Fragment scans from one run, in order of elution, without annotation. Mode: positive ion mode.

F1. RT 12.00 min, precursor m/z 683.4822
115.0752 13; 197.0803 10; 200.1197 10; 237.1124 12; 313.2711 10; 615.4976 100;
616.5001 81; 617.5118 12; 619.4377 13; 681.4362 11

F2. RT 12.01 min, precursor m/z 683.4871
90.9983 14; 304.2258 11; 313.2786 10; 477.4698 11; 551.3524 14; 615.4980 100;
616.5014 67; 617.5055 11; 618.5244 13; 681.4115 10

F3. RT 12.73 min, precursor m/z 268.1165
87.0426 36; 88.0464 12; 101.0605 100; 102.0673 14; 165.9849 15; 172.0952 25;
186.1106 22; 187.1215 10; 226.2543 17; 227.2551 11

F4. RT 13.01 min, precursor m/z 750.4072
201.9692 4; 257.0865 5; 707.8113 4; 709.3835 100; 710.3176 5; 710.3815 50;
711.3813 68; 711.6931 4; 712.3885 20; 747.4858 9

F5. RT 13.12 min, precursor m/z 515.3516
87.0480 15; 148.9851 15; 158.9644 21; 162.2082 14; 172.0949 15; 269.0004 15;
298.9709 15; 416.7161 17; 513.3157 20; 515.3546 100

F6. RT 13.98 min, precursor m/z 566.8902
158.9658 38; 226.9542 100; 280.9930 19; 281.1096 17; 337.1718 16; 365.1139 33;
387.3114 18; 564.3345 16; 564.3830 24; 565.3320 32

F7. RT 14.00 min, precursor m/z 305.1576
81.0748 12; 100.0788 9; 121.0688 8; 123.0806 8; 168.0479 7; 172.1021 8;
220.0257 8; 230.1560 7; 287.7469 7; 305.1572 100

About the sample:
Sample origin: Homo sapiens
Mass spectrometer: maXis
Run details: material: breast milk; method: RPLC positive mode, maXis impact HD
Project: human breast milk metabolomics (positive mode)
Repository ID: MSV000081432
